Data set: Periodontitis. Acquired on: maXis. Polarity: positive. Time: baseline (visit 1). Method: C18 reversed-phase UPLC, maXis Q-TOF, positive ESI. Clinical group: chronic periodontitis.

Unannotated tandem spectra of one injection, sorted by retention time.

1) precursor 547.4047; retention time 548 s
<pre>
1. 293.1787(49%)
2. 294.1819(7%)
3. 311.1896(100%)
4. 312.1921(24%)
5. 313.1933(4%)
6. 329.1992(30%)
7. 330.2037(7%)
8. 331.2089(3%)
9. 333.1891(3%)
10. 547.4047(8%)
</pre>

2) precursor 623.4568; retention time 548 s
<pre>
1. 293.1797(41%)
2. 295.1951(74%)
3. 296.1982(15%)
4. 311.1886(56%)
5. 313.2059(85%)
6. 314.2063(17%)
7. 329.1987(30%)
8. 331.2150(100%)
9. 332.2154(28%)
10. 623.4559(71%)
</pre>

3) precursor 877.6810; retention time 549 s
<pre>
1. 293.1759(20%)
2. 295.1927(27%)
3. 311.1863(37%)
4. 313.2028(40%)
5. 331.2164(21%)
6. 545.8833(23%)
7. 623.4545(100%)
8. 624.4561(64%)
9. 625.4567(20%)
10. 783.4407(20%)
</pre>

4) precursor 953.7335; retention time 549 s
<pre>
1. 295.1946(25%)
2. 311.1895(20%)
3. 313.2050(28%)
4. 331.2159(22%)
5. 369.2316(12%)
6. 387.2408(11%)
7. 623.4547(100%)
8. 624.4567(43%)
9. 625.4637(11%)
10. 953.7312(28%)
</pre>

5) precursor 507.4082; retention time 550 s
<pre>
1. 207.0674(14%)
2. 313.2716(10%)
3. 342.2687(100%)
4. 342.7672(31%)
5. 343.2697(26%)
6. 343.7738(11%)
7. 371.2632(31%)
8. 372.2662(23%)
9. 373.2547(16%)
10. 507.4046(16%)
</pre>

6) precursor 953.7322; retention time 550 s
<pre>
1. 295.1942(22%)
2. 311.1886(16%)
3. 313.2039(24%)
4. 331.2158(18%)
5. 369.2307(16%)
6. 623.4539(100%)
7. 624.4582(36%)
8. 625.4604(12%)
9. 699.5051(9%)
10. 953.7259(29%)
</pre>

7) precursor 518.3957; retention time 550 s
<pre>
1. 223.0484(13%)
2. 231.1427(12%)
3. 313.2046(9%)
4. 331.2144(9%)
5. 350.2585(100%)
6. 350.7605(67%)
7. 351.2604(20%)
8. 387.2416(10%)
9. 515.3942(17%)
10. 515.8976(22%)
</pre>

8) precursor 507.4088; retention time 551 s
<pre>
1. 95.0846(12%)
2. 207.0716(38%)
3. 313.2709(16%)
4. 342.2697(100%)
5. 342.7690(79%)
6. 343.2697(27%)
7. 343.7727(14%)
8. 371.2636(77%)
9. 372.2656(26%)
10. 389.2738(27%)
</pre>

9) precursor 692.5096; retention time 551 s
<pre>
1. 362.7708(100%)
2. 363.2746(45%)
3. 370.2402(18%)
4. 524.8754(18%)
5. 525.3815(15%)
6. 526.8760(15%)
7. 527.3616(16%)
8. 527.9064(44%)
9. 528.4070(20%)
10. 528.9103(18%)
</pre>

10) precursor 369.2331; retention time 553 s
<pre>
1. 112.0265(15%)
2. 131.0013(9%)
3. 223.0486(18%)
4. 295.1928(16%)
5. 313.2022(22%)
6. 317.2102(8%)
7. 331.2140(13%)
8. 350.2570(100%)
9. 350.7593(61%)
10. 351.2584(8%)
</pre>

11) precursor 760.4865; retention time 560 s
<pre>
1. 102.0676(4%)
2. 117.0936(3%)
3. 419.3293(4%)
4. 608.6883(3%)
5. 706.2230(4%)
6. 710.3194(4%)
7. 757.5185(3%)
8. 757.9912(3%)
9. 760.4872(100%)
</pre>

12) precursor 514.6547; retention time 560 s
<pre>
1. 210.1209(36%)
2. 261.0224(33%)
3. 343.1909(42%)
4. 350.8576(35%)
5. 392.8396(34%)
6. 467.0038(40%)
7. 470.8321(41%)
8. 480.0246(35%)
9. 489.1476(40%)
10. 512.9811(100%)
</pre>

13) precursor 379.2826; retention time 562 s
<pre>
1. 112.0257(9%)
2. 149.0129(8%)
3. 249.9390(6%)
4. 272.8858(10%)
5. 290.8950(6%)
6. 295.1946(10%)
7. 309.9079(7%)
8. 322.2113(7%)
9. 331.2173(8%)
10. 379.2810(100%)
</pre>

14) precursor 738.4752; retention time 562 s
<pre>
1. 339.2206(6%)
2. 379.2818(36%)
3. 380.2810(13%)
4. 413.2695(5%)
5. 482.7343(7%)
6. 559.2961(6%)
7. 623.5759(6%)
8. 690.0397(6%)
9. 736.4798(7%)
10. 738.4717(100%)
</pre>

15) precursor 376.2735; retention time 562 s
<pre>
1. 112.0257(24%)
2. 121.0362(18%)
3. 131.0012(23%)
4. 290.8960(18%)
5. 317.1978(17%)
6. 337.2103(30%)
7. 339.2179(23%)
8. 352.9325(27%)
9. 357.2316(17%)
10. 376.2739(100%)
</pre>

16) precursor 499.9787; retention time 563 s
<pre>
1. 319.1956(13%)
2. 358.2211(9%)
3. 376.7802(9%)
4. 377.1771(9%)
5. 402.4915(9%)
6. 436.8412(11%)
7. 474.4893(10%)
8. 497.9675(41%)
9. 498.3073(18%)
10. 499.9802(100%)
</pre>

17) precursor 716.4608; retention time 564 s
<pre>
1. 188.0981(3%)
2. 337.2054(5%)
3. 339.2179(3%)
4. 397.8609(3%)
5. 475.1462(3%)
6. 538.3272(3%)
7. 713.4810(3%)
8. 713.9720(4%)
9. 714.1185(3%)
10. 716.4593(100%)
</pre>

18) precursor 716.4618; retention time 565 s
<pre>
1. 149.1343(2%)
2. 457.5077(2%)
3. 475.1902(2%)
4. 547.3721(2%)
5. 646.3751(1%)
6. 705.4805(2%)
7. 713.4580(2%)
8. 713.9596(3%)
9. 714.4940(1%)
10. 716.4602(100%)
</pre>

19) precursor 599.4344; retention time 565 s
<pre>
1. 319.1928(95%)
2. 320.1946(19%)
3. 337.2057(100%)
4. 338.2096(20%)
5. 339.2153(9%)
6. 355.2122(9%)
7. 425.3246(7%)
8. 440.9729(6%)
9. 458.3068(6%)
10. 561.4034(9%)
</pre>

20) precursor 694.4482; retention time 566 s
<pre>
1. 133.0869(1%)
2. 471.7430(1%)
3. 556.4659(1%)
4. 607.1634(1%)
5. 691.4426(2%)
6. 691.9346(1%)
7. 692.4528(2%)
8. 694.4467(100%)
</pre>

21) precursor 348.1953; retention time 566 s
<pre>
1. 203.1438(11%)
2. 219.1747(38%)
3. 220.1784(8%)
4. 279.0884(5%)
5. 317.1425(11%)
6. 318.1396(9%)
7. 320.8907(4%)
8. 335.1534(39%)
9. 336.8855(5%)
10. 348.1956(100%)
</pre>

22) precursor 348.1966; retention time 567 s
<pre>
1. 175.0272(6%)
2. 193.0397(5%)
3. 203.1431(10%)
4. 219.1750(100%)
5. 220.1777(17%)
6. 317.1432(36%)
7. 318.1457(8%)
8. 335.1535(49%)
9. 336.1551(12%)
10. 348.1959(58%)
</pre>

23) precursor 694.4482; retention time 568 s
<pre>
1. 177.1095(2%)
2. 348.1964(8%)
3. 348.6976(3%)
4. 350.1982(3%)
5. 526.3308(3%)
6. 526.8383(3%)
7. 661.7137(3%)
8. 679.4425(3%)
9. 691.4375(2%)
10. 694.4473(100%)
</pre>

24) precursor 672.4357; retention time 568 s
<pre>
1. 219.1711(2%)
2. 333.1978(2%)
3. 337.2098(3%)
4. 348.1926(4%)
5. 379.2368(2%)
6. 551.9827(2%)
7. 618.9703(2%)
8. 621.0996(2%)
9. 669.9525(3%)
10. 672.4327(100%)
</pre>

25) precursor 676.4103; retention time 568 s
<pre>
1. 219.1751(7%)
2. 337.2056(9%)
3. 348.1933(8%)
4. 487.7846(6%)
5. 672.4368(56%)
6. 672.5920(8%)
7. 672.9323(100%)
8. 673.4380(76%)
9. 673.9351(33%)
10. 674.4351(17%)
</pre>

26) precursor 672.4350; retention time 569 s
<pre>
1. 319.1969(2%)
2. 348.6907(1%)
3. 358.2350(1%)
4. 379.2847(1%)
5. 395.2433(1%)
6. 441.2518(1%)
7. 669.4211(3%)
8. 669.9207(1%)
9. 670.4307(1%)
10. 672.4333(100%)
</pre>

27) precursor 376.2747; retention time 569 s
<pre>
1. 112.0264(6%)
2. 131.0012(9%)
3. 223.0503(10%)
4. 321.2118(16%)
5. 322.2130(3%)
6. 339.2199(22%)
7. 339.2838(3%)
8. 340.2217(7%)
9. 357.2278(4%)
10. 376.2739(100%)
</pre>

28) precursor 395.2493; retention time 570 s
<pre>
1. 130.9994(21%)
2. 244.1484(13%)
3. 321.2101(25%)
4. 339.2173(32%)
5. 340.2220(17%)
6. 357.2255(15%)
7. 376.2731(100%)
8. 376.7745(49%)
9. 377.2786(28%)
10. 377.7717(15%)
</pre>

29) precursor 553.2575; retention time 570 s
<pre>
1. 112.0283(4%)
2. 131.0012(4%)
3. 223.0487(4%)
4. 321.2093(7%)
5. 339.2204(11%)
6. 376.2719(9%)
7. 376.7740(7%)
8. 377.2780(3%)
9. 419.1839(11%)
10. 553.2559(100%)
</pre>

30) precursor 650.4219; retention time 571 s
<pre>
1. 107.0752(2%)
2. 122.0977(2%)
3. 259.1608(2%)
4. 259.1788(2%)
5. 553.2503(3%)
6. 595.1657(2%)
7. 647.4188(4%)
8. 647.9348(4%)
9. 648.4371(3%)
10. 650.4208(100%)
</pre>

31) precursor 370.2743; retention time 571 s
<pre>
1. 112.0274(18%)
2. 131.0021(9%)
3. 223.0502(13%)
4. 309.2077(12%)
5. 321.2072(9%)
6. 327.2176(12%)
7. 339.2190(12%)
8. 367.2823(15%)
9. 368.2834(17%)
10. 370.2732(100%)
</pre>

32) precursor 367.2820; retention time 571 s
<pre>
1. 130.9994(10%)
2. 149.0095(8%)
3. 239.1551(11%)
4. 244.1501(17%)
5. 309.2124(11%)
6. 321.2073(13%)
7. 327.2215(14%)
8. 345.4100(8%)
9. 364.7756(11%)
10. 367.2827(100%)
</pre>

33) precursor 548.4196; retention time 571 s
<pre>
1. 244.1497(48%)
2. 339.2181(24%)
3. 370.2722(90%)
4. 370.7745(45%)
5. 376.2717(100%)
6. 377.2711(23%)
7. 416.1785(20%)
8. 419.1815(23%)
9. 532.2854(21%)
10. 548.4182(50%)
</pre>

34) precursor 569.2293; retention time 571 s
<pre>
1. 271.9156(4%)
2. 376.2701(5%)
3. 395.2469(6%)
4. 402.0764(8%)
5. 506.8120(8%)
6. 525.1984(5%)
7. 549.6860(5%)
8. 552.4123(5%)
9. 553.2025(5%)
10. 569.2288(100%)
</pre>

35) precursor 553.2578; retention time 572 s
<pre>
1. 207.1301(1%)
2. 285.1142(1%)
3. 321.2092(1%)
4. 339.2205(2%)
5. 376.2748(2%)
6. 376.7722(1%)
7. 405.1704(1%)
8. 419.1839(10%)
9. 420.1862(3%)
10. 553.2575(100%)
</pre>

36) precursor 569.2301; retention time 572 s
<pre>
1. 370.7900(4%)
2. 451.1541(7%)
3. 461.8827(5%)
4. 469.1814(3%)
5. 506.8296(3%)
6. 522.8290(3%)
7. 525.2108(3%)
8. 526.1995(3%)
9. 569.2304(100%)
</pre>

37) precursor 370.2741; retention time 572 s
<pre>
1. 95.0831(13%)
2. 109.1004(11%)
3. 223.0480(23%)
4. 321.2092(16%)
5. 339.2222(25%)
6. 357.2448(13%)
7. 367.2852(17%)
8. 368.2851(29%)
9. 368.4254(13%)
10. 370.2732(100%)
</pre>

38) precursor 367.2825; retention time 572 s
<pre>
1. 223.0488(11%)
2. 238.1490(13%)
3. 307.0901(9%)
4. 309.2144(9%)
5. 319.1921(10%)
6. 337.0683(9%)
7. 338.8970(9%)
8. 339.2248(22%)
9. 364.7719(13%)
10. 367.2811(100%)
</pre>

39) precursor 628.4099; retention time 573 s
<pre>
1. 221.1470(2%)
2. 419.1912(2%)
3. 457.7741(3%)
4. 458.2613(2%)
5. 554.2630(2%)
6. 595.9506(2%)
7. 625.3949(3%)
8. 625.9103(2%)
9. 626.4072(2%)
10. 628.4075(100%)
</pre>

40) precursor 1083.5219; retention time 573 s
<pre>
1. 553.2575(100%)
2. 554.2603(40%)
3. 555.2650(11%)
4. 556.2714(2%)
</pre>

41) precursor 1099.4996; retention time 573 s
<pre>
1. 567.1686(2%)
2. 569.2310(100%)
3. 569.3425(3%)
4. 570.2322(46%)
5. 571.2330(23%)
6. 572.2311(3%)
7. 572.2407(5%)
8. 573.2353(2%)
</pre>

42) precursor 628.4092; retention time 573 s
<pre>
1. 243.1541(1%)
2. 553.2504(2%)
3. 554.2560(1%)
4. 566.7938(1%)
5. 607.6937(1%)
6. 625.4017(2%)
7. 625.9084(1%)
8. 626.3994(1%)
9. 628.4104(100%)
</pre>

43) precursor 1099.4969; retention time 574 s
<pre>
1. 569.2307(100%)
2. 569.3540(7%)
3. 570.2364(62%)
4. 571.2274(17%)
5. 572.2344(4%)
6. 573.2476(3%)
</pre>

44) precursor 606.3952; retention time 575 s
<pre>
1. 354.8249(1%)
2. 454.8660(1%)
3. 548.6852(1%)
4. 581.3602(1%)
5. 593.9035(1%)
6. 603.0302(1%)
7. 603.3894(2%)
8. 603.8942(1%)
9. 604.3838(1%)
10. 606.3955(100%)
</pre>

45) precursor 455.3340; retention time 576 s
<pre>
1. 331.2130(5%)
2. 376.8569(7%)
3. 414.8698(8%)
4. 417.8336(6%)
5. 432.3253(6%)
6. 452.8067(6%)
7. 453.3195(8%)
8. 455.3343(100%)
</pre>

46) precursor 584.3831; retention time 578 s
<pre>
1. 124.0764(1%)
2. 510.7561(1%)
3. 550.1014(1%)
4. 564.4760(1%)
5. 573.8889(1%)
6. 581.3672(2%)
7. 581.8823(1%)
8. 582.3822(1%)
9. 582.8732(1%)
10. 584.3824(100%)
</pre>

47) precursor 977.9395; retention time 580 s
<pre>
1. 581.2375(5%)
2. 637.3030(19%)
3. 638.3056(5%)
4. 659.2869(100%)
5. 659.7870(3%)
6. 660.2903(33%)
7. 661.2927(9%)
8. 974.9330(3%)
9. 977.9340(21%)
</pre>

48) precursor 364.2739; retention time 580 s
<pre>
1. 112.0282(6%)
2. 131.0008(7%)
3. 149.0144(5%)
4. 223.0478(7%)
5. 238.1492(3%)
6. 309.2125(13%)
7. 327.2202(17%)
8. 327.2850(4%)
9. 345.2313(16%)
10. 364.2733(100%)
</pre>

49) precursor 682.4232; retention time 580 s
<pre>
1. 147.1152(25%)
2. 335.2571(8%)
3. 339.2861(15%)
4. 510.2785(17%)
5. 581.2349(10%)
6. 582.2458(13%)
7. 637.3089(9%)
8. 638.3052(22%)
9. 639.3101(11%)
10. 682.4211(100%)
</pre>

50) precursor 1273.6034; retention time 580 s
<pre>
1. 525.1769(5%)
2. 526.1843(3%)
3. 581.2415(37%)
4. 582.2432(18%)
5. 583.2496(3%)
6. 637.3047(100%)
7. 638.3065(27%)
8. 639.3079(10%)
9. 659.2885(4%)
10. 1273.5963(22%)
</pre>

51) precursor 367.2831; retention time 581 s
<pre>
1. 112.0269(9%)
2. 131.0011(13%)
3. 309.2102(7%)
4. 327.2199(15%)
5. 345.2292(12%)
6. 346.2351(7%)
7. 350.2738(8%)
8. 364.7751(16%)
9. 365.2747(6%)
10. 367.2815(100%)
</pre>

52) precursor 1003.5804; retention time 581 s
<pre>
1. 367.2808(15%)
2. 659.2863(100%)
3. 659.7834(2%)
4. 660.2894(38%)
5. 661.2891(9%)
6. 662.2877(4%)
7. 677.2985(3%)
8. 828.4250(3%)
9. 828.9248(2%)
10. 1003.5754(6%)
</pre>

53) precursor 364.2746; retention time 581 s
<pre>
1. 112.0266(7%)
2. 131.0002(10%)
3. 223.0469(10%)
4. 307.0786(7%)
5. 309.2099(22%)
6. 316.0858(6%)
7. 327.2188(15%)
8. 345.2313(20%)
9. 356.1399(6%)
10. 364.2738(100%)
</pre>

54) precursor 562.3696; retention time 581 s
<pre>
1. 147.1118(2%)
2. 188.1142(1%)
3. 508.8470(1%)
4. 519.2156(2%)
5. 551.3933(2%)
6. 559.3522(2%)
7. 559.8583(2%)
8. 560.3528(1%)
9. 560.3845(2%)
10. 562.3673(100%)
</pre>

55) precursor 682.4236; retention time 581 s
<pre>
1. 147.1170(12%)
2. 335.2503(10%)
3. 339.2854(100%)
4. 340.2911(17%)
5. 367.2818(53%)
6. 368.2866(11%)
7. 637.3051(6%)
8. 638.3097(7%)
9. 639.3143(7%)
10. 682.4182(25%)
</pre>

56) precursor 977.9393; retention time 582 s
<pre>
1. 339.2833(15%)
2. 340.2897(7%)
3. 345.2144(5%)
4. 350.2684(5%)
5. 638.2960(7%)
6. 659.2845(100%)
7. 660.2905(36%)
8. 661.2852(5%)
9. 798.4990(5%)
10. 975.5847(14%)
</pre>

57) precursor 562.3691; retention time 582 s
<pre>
1. 300.2354(2%)
2. 331.3598(2%)
3. 378.8434(2%)
4. 395.2115(2%)
5. 459.3337(2%)
6. 559.3617(4%)
7. 559.8668(3%)
8. 560.3703(3%)
9. 560.4132(2%)
10. 562.3673(100%)
</pre>

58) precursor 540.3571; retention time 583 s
<pre>
1. 133.0838(2%)
2. 496.2728(2%)
3. 496.7671(2%)
4. 505.2801(2%)
5. 507.9889(1%)
6. 519.0148(2%)
7. 537.3284(2%)
8. 537.8492(5%)
9. 538.8517(2%)
10. 540.3555(100%)
</pre>

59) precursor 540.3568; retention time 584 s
<pre>
1. 207.0537(1%)
2. 226.9426(1%)
3. 438.8422(1%)
4. 458.8407(1%)
5. 493.8171(1%)
6. 500.1657(1%)
7. 537.3479(5%)
8. 537.8553(4%)
9. 538.3461(1%)
10. 540.3574(100%)
</pre>

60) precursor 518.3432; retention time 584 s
<pre>
1. 177.1085(5%)
2. 345.2173(4%)
3. 406.2365(6%)
4. 411.0112(7%)
5. 456.4583(5%)
6. 460.9688(6%)
7. 501.5810(5%)
8. 515.3547(4%)
9. 515.8457(8%)
10. 518.3424(100%)
</pre>

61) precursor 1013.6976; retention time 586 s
<pre>
1. 659.3057(5%)
2. 1013.6974(100%)
</pre>

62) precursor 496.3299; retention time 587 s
<pre>
1. 133.0860(5%)
2. 177.1143(6%)
3. 351.6996(6%)
4. 369.9015(6%)
5. 419.8275(4%)
6. 425.3170(4%)
7. 428.3605(5%)
8. 493.3107(7%)
9. 493.8558(8%)
10. 496.3299(100%)
</pre>

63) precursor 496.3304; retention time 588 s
<pre>
1. 233.9310(2%)
2. 277.1588(2%)
3. 430.8486(2%)
4. 471.3145(3%)
5. 471.8051(2%)
6. 493.3146(6%)
7. 493.8226(3%)
8. 494.3300(2%)
9. 494.8243(2%)
10. 496.3317(100%)
</pre>

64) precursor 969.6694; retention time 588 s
<pre>
1. 876.0973(4%)
2. 969.6691(100%)
</pre>

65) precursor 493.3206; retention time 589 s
<pre>
1. 240.1154(33%)
2. 284.1411(29%)
3. 331.2088(46%)
4. 340.2415(38%)
5. 393.8302(36%)
6. 408.8129(36%)
7. 446.8492(42%)
8. 453.1928(38%)
9. 474.3823(34%)
10. 493.3250(100%)
</pre>

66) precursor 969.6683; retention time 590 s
<pre>
1. 350.3183(7%)
2. 580.1148(5%)
3. 666.7691(5%)
4. 690.6625(5%)
5. 969.6697(100%)
</pre>

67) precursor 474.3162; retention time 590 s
<pre>
1. 174.1072(11%)
2. 226.2152(7%)
3. 229.0596(7%)
4. 351.2094(6%)
5. 405.1711(5%)
6. 428.3287(7%)
7. 443.6546(7%)
8. 471.3644(20%)
9. 471.8088(9%)
10. 474.3165(100%)
</pre>

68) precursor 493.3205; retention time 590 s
<pre>
1. 177.1141(44%)
2. 232.1308(44%)
3. 287.8747(46%)
4. 359.8755(49%)
5. 371.3841(47%)
6. 420.8426(46%)
7. 448.9228(46%)
8. 449.2094(44%)
9. 471.1912(48%)
10. 493.3241(100%)
</pre>

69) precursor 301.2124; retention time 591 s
<pre>
1. 168.0078(6%)
2. 169.1930(7%)
3. 239.2305(8%)
4. 240.2393(19%)
5. 257.2463(31%)
6. 258.2523(40%)
7. 259.2491(7%)
8. 268.9203(6%)
9. 276.2580(8%)
10. 301.2107(100%)
</pre>

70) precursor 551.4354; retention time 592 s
<pre>
1. 295.1951(93%)
2. 296.1986(20%)
3. 313.2047(89%)
4. 314.2086(42%)
5. 331.2161(100%)
6. 404.3457(28%)
7. 413.3437(77%)
8. 413.8486(23%)
9. 422.3563(35%)
10. 551.4340(32%)
</pre>

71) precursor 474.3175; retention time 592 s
<pre>
1. 295.1887(9%)
2. 296.1979(8%)
3. 303.2404(7%)
4. 380.8823(6%)
5. 393.1763(6%)
6. 413.3464(7%)
7. 471.3644(8%)
8. 471.8202(10%)
9. 472.3707(9%)
10. 474.3168(100%)
</pre>

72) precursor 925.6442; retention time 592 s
<pre>
1. 553.2521(2%)
2. 568.5230(2%)
3. 591.5259(2%)
4. 637.6077(2%)
5. 759.2044(2%)
6. 845.5971(2%)
7. 922.0060(30%)
8. 923.0057(5%)
9. 923.6061(2%)
10. 925.6412(100%)
</pre>

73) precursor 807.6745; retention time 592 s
<pre>
1. 295.1938(67%)
2. 296.1953(20%)
3. 313.2032(100%)
4. 314.2072(45%)
5. 331.2132(88%)
6. 332.2209(18%)
7. 551.4376(95%)
8. 552.4326(34%)
9. 553.5678(10%)
10. 569.4359(41%)
</pre>

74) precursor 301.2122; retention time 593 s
<pre>
1. 152.1564(7%)
2. 165.1307(7%)
3. 188.1856(8%)
4. 189.7767(7%)
5. 212.2342(6%)
6. 240.2376(23%)
7. 257.2449(25%)
8. 258.2499(53%)
9. 275.2512(8%)
10. 301.2107(100%)
</pre>

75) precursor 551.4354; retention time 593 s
<pre>
1. 257.2481(20%)
2. 295.1964(79%)
3. 303.2396(28%)
4. 313.2045(92%)
5. 331.2154(100%)
6. 413.3441(51%)
7. 413.8488(28%)
8. 422.3553(35%)
9. 422.8488(21%)
10. 551.4318(43%)
</pre>

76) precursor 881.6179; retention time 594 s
<pre>
1. 184.0730(2%)
2. 299.2545(1%)
3. 340.9938(1%)
4. 369.0652(1%)
5. 553.2595(2%)
6. 554.2719(2%)
7. 841.5162(1%)
8. 845.6193(3%)
9. 880.0983(1%)
10. 881.6171(100%)
</pre>

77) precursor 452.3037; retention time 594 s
<pre>
1. 294.7355(6%)
2. 313.2059(6%)
3. 314.2102(4%)
4. 327.2647(5%)
5. 402.1693(5%)
6. 413.3650(5%)
7. 449.2943(9%)
8. 449.8061(15%)
9. 450.3043(6%)
10. 452.3048(100%)
</pre>

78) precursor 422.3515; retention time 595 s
<pre>
1. 295.1959(61%)
2. 296.1953(21%)
3. 305.2122(18%)
4. 313.2042(100%)
5. 314.2144(19%)
6. 331.2151(87%)
7. 332.2177(25%)
8. 341.2036(19%)
9. 354.2406(16%)
10. 359.2121(17%)
</pre>

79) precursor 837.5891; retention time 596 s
<pre>
1. 659.6396(4%)
2. 837.5905(100%)
</pre>

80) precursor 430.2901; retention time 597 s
<pre>
1. 331.8057(6%)
2. 359.2550(9%)
3. 384.2491(6%)
4. 397.3736(6%)
5. 401.3119(6%)
6. 411.5027(6%)
7. 427.2845(9%)
8. 427.7920(8%)
9. 428.2744(5%)
10. 430.2909(100%)
</pre>

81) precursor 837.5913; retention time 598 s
<pre>
1. 230.1469(2%)
2. 323.2229(4%)
3. 359.2427(3%)
4. 397.2644(2%)
5. 484.8377(2%)
6. 568.4318(2%)
7. 619.9752(2%)
8. 660.1331(3%)
9. 833.8076(2%)
10. 837.5892(100%)
</pre>

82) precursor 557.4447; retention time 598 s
<pre>
1. 112.0281(35%)
2. 223.0490(12%)
3. 245.1593(39%)
4. 323.2275(7%)
5. 341.2339(8%)
6. 378.2901(100%)
7. 378.7910(51%)
8. 379.2922(13%)
9. 415.2739(8%)
10. 557.4438(29%)
</pre>

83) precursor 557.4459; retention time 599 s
<pre>
1. 112.0278(22%)
2. 223.0488(16%)
3. 245.1594(34%)
4. 323.2275(5%)
5. 341.2383(7%)
6. 378.2899(100%)
7. 378.7920(46%)
8. 379.2927(13%)
9. 415.2737(7%)
10. 557.4437(27%)
</pre>

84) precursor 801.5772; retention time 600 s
<pre>
1. 323.2246(56%)
2. 341.2379(80%)
3. 342.2392(19%)
4. 359.2467(74%)
5. 360.2505(15%)
6. 397.2638(17%)
7. 443.2686(100%)
8. 444.2726(30%)
9. 755.5646(30%)
10. 801.5784(38%)
</pre>

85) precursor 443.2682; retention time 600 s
<pre>
1. 112.9875(11%)
2. 149.0092(8%)
3. 323.2262(46%)
4. 324.2294(27%)
5. 341.2347(77%)
6. 342.2396(17%)
7. 359.2437(69%)
8. 361.2492(9%)
9. 397.2628(17%)
10. 443.2683(100%)
</pre>

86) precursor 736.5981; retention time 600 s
<pre>
1. 245.1598(8%)
2. 378.2907(23%)
3. 378.7921(9%)
4. 379.2932(3%)
5. 381.2997(100%)
6. 382.3020(16%)
7. 557.4449(11%)
8. 557.9465(8%)
9. 558.4481(3%)
</pre>

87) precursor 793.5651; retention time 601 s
<pre>
1. 323.2181(1%)
2. 341.2309(1%)
3. 364.1566(2%)
4. 398.2859(3%)
5. 401.2664(1%)
6. 437.1953(2%)
7. 579.9799(2%)
8. 711.2421(2%)
9. 791.5498(1%)
10. 793.5642(100%)
</pre>

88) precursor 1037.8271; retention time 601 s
<pre>
1. 321.2102(28%)
2. 339.2179(34%)
3. 340.2256(11%)
4. 341.2354(20%)
5. 359.2478(23%)
6. 397.2620(13%)
7. 679.5190(100%)
8. 680.5189(46%)
9. 681.5212(14%)
10. 1037.8234(27%)
</pre>

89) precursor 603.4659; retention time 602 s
<pre>
1. 321.2114(59%)
2. 322.2133(11%)
3. 339.2209(100%)
4. 340.2235(18%)
5. 341.2233(2%)
6. 357.2320(19%)
7. 358.2349(6%)
8. 603.4662(7%)
</pre>

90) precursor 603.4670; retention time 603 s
<pre>
1. 321.2108(50%)
2. 322.2140(11%)
3. 339.2222(100%)
4. 340.2258(16%)
5. 341.2256(5%)
6. 343.2146(3%)
7. 357.2317(20%)
8. 358.2338(3%)
9. 603.4649(6%)
</pre>

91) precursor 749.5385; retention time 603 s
<pre>
1. 321.2121(2%)
2. 367.2105(2%)
3. 381.2971(4%)
4. 389.1877(2%)
5. 393.2919(2%)
6. 395.2774(4%)
7. 396.2721(3%)
8. 467.9073(2%)
9. 703.5158(2%)
10. 749.5406(100%)
</pre>

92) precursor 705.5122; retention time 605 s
<pre>
1. 286.1290(2%)
2. 300.8862(3%)
3. 341.2336(1%)
4. 369.8796(2%)
5. 378.3486(2%)
6. 512.9612(2%)
7. 527.2398(2%)
8. 575.7060(2%)
9. 688.3375(2%)
10. 705.5111(100%)
</pre>

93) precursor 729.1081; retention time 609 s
<pre>
1. 237.1688(42%)
2. 370.3000(81%)
3. 370.8011(48%)
4. 371.3037(39%)
5. 399.2986(35%)
6. 549.4525(100%)
7. 549.9567(79%)
8. 550.4538(82%)
9. 550.9624(38%)
10. 551.4579(27%)
</pre>

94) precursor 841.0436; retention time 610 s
<pre>
1. 245.1949(9%)
2. 397.2651(30%)
3. 457.2243(13%)
4. 463.2466(14%)
5. 482.2779(9%)
6. 484.2463(14%)
7. 502.0160(10%)
8. 663.9038(15%)
9. 664.3950(14%)
10. 841.0414(100%)
</pre>

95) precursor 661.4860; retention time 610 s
<pre>
1. 237.1348(8%)
2. 302.8760(5%)
3. 306.2758(7%)
4. 480.2805(8%)
5. 483.0829(9%)
6. 493.2602(5%)
7. 597.9149(6%)
8. 659.2983(8%)
9. 661.4861(100%)
</pre>

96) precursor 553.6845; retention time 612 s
<pre>
1. 112.0272(11%)
2. 223.0495(11%)
3. 245.1595(48%)
4. 323.2253(14%)
5. 341.2368(17%)
6. 359.2484(15%)
7. 378.2904(100%)
8. 378.7906(27%)
9. 415.2731(26%)
10. 553.6826(18%)
</pre>

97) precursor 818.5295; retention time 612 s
<pre>
1. 170.0736(6%)
2. 184.0697(16%)
3. 365.2651(6%)
4. 427.7432(6%)
5. 460.2536(11%)
6. 461.7494(6%)
7. 554.2276(6%)
8. 815.4661(7%)
9. 816.5364(6%)
10. 818.5294(100%)
</pre>

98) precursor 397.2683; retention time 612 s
<pre>
1. 112.0255(13%)
2. 131.0010(7%)
3. 223.0473(10%)
4. 323.2217(7%)
5. 341.2354(7%)
6. 359.2459(14%)
7. 378.2911(100%)
8. 378.7915(50%)
9. 379.2890(14%)
10. 387.2827(6%)
</pre>

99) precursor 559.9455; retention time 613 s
<pre>
1. 223.0507(16%)
2. 245.1580(16%)
3. 341.2365(11%)
4. 378.2884(100%)
5. 378.7915(54%)
6. 379.2912(20%)
7. 415.2742(10%)
8. 557.4443(25%)
9. 557.9417(34%)
10. 558.4425(13%)
</pre>

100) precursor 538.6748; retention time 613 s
<pre>
1. 261.1251(4%)
2. 364.2668(4%)
3. 378.2842(3%)
4. 510.0010(3%)
5. 521.4164(5%)
6. 536.2584(4%)
7. 536.6664(7%)
8. 537.0038(4%)
9. 538.6744(100%)
</pre>

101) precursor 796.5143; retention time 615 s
<pre>
1. 341.2405(4%)
2. 359.2480(3%)
3. 397.2575(3%)
4. 415.2688(3%)
5. 441.2881(3%)
6. 443.2660(6%)
7. 703.5623(3%)
8. 755.5604(3%)
9. 794.0026(4%)
10. 796.5142(100%)
</pre>

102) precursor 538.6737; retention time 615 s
<pre>
1. 493.2026(7%)
2. 510.0156(7%)
3. 536.6643(16%)
4. 537.0013(22%)
5. 538.6738(100%)
</pre>

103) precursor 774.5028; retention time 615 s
<pre>
1. 166.0957(6%)
2. 368.8853(5%)
3. 771.4615(3%)
4. 772.0009(8%)
5. 772.5196(4%)
6. 774.4997(100%)
</pre>

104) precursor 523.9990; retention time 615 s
<pre>
1. 133.0874(6%)
2. 193.9527(8%)
3. 319.8634(7%)
4. 432.9212(8%)
5. 485.2526(8%)
6. 490.8118(8%)
7. 521.9916(8%)
8. 522.3241(5%)
9. 523.9993(100%)
</pre>

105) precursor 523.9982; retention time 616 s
<pre>
1. 264.0734(4%)
2. 341.2293(3%)
3. 359.2422(2%)
4. 432.9076(4%)
5. 482.2775(5%)
6. 521.9871(9%)
7. 522.3258(12%)
8. 523.9984(100%)
</pre>

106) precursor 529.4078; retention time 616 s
<pre>
1. 360.9038(7%)
2. 458.2989(6%)
3. 509.3173(5%)
4. 525.3306(6%)
5. 527.8405(6%)
6. 529.4069(100%)
</pre>

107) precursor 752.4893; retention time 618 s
<pre>
1. 113.1334(1%)
2. 358.0309(1%)
3. 420.8292(1%)
4. 425.2713(1%)
5. 489.3147(1%)
6. 534.6888(1%)
7. 700.1006(1%)
8. 749.4827(2%)
9. 750.5368(1%)
10. 752.4892(100%)
</pre>

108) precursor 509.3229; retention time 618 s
<pre>
1. 233.0757(7%)
2. 308.8976(10%)
3. 380.8167(8%)
4. 412.0393(8%)
5. 465.2542(15%)
6. 469.3618(8%)
7. 506.7454(7%)
8. 507.3145(25%)
9. 507.6518(23%)
10. 509.3222(100%)
</pre>

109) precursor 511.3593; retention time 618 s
<pre>
1. 124.0876(3%)
2. 378.2951(4%)
3. 378.8400(3%)
4. 443.5365(3%)
5. 459.9142(3%)
6. 508.6631(4%)
7. 508.9403(4%)
8. 509.3213(100%)
9. 509.6570(71%)
10. 511.3604(30%)
</pre>

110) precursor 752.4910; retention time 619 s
<pre>
1. 159.1071(1%)
2. 389.9791(1%)
3. 429.2378(1%)
4. 613.6929(1%)
5. 717.9717(1%)
6. 739.5417(1%)
7. 743.8962(1%)
8. 749.4709(1%)
9. 750.5029(1%)
10. 752.4894(100%)
</pre>

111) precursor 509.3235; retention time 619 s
<pre>
1. 378.2869(4%)
2. 467.1562(3%)
3. 468.8419(3%)
4. 489.1562(3%)
5. 502.0000(3%)
6. 502.7030(4%)
7. 507.3247(19%)
8. 507.6524(14%)
9. 507.7306(4%)
10. 509.3224(100%)
</pre>

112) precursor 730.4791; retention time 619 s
<pre>
1. 177.1098(3%)
2. 196.0214(3%)
3. 210.0429(3%)
4. 221.1403(3%)
5. 587.5264(2%)
6. 599.0073(3%)
7. 728.0023(4%)
8. 728.4967(5%)
9. 728.7296(3%)
10. 730.4754(100%)
</pre>

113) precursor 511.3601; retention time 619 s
<pre>
1. 465.2440(6%)
2. 496.1124(3%)
3. 499.9598(6%)
4. 508.3314(3%)
5. 509.1980(4%)
6. 509.3234(100%)
7. 509.3837(3%)
8. 509.5890(4%)
9. 509.6558(90%)
10. 511.3604(19%)
</pre>

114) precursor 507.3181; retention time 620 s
<pre>
1. 184.0860(89%)
2. 324.8741(98%)
3. 400.1611(86%)
4. 407.8596(86%)
5. 465.2508(97%)
6. 469.3098(91%)
7. 475.7596(100%)
8. 507.3238(80%)
</pre>

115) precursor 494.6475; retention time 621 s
<pre>
1. 144.0754(22%)
2. 232.1212(25%)
3. 271.9946(22%)
4. 286.0953(24%)
5. 353.2332(22%)
6. 358.3206(23%)
7. 428.8053(22%)
8. 446.8717(21%)
9. 470.4954(22%)
10. 492.9740(100%)
</pre>

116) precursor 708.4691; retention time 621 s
<pre>
1. 123.0948(4%)
2. 146.0912(4%)
3. 243.1497(7%)
4. 265.1799(4%)
5. 381.2979(6%)
6. 385.2374(3%)
7. 583.8604(7%)
8. 661.7733(4%)
9. 705.5098(7%)
10. 708.4620(100%)
</pre>

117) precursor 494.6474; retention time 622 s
<pre>
1. 240.1077(55%)
2. 362.3676(60%)
3. 367.8622(65%)
4. 446.8540(50%)
5. 449.3041(39%)
6. 452.7392(66%)
7. 452.8249(59%)
8. 465.6511(59%)
9. 480.3079(65%)
10. 492.9677(100%)
</pre>

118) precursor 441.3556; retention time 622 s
<pre>
1. 323.2329(7%)
2. 341.2415(7%)
3. 342.2419(6%)
4. 359.2402(9%)
5. 360.2569(5%)
6. 397.2443(7%)
7. 411.2163(8%)
8. 441.3537(100%)
</pre>
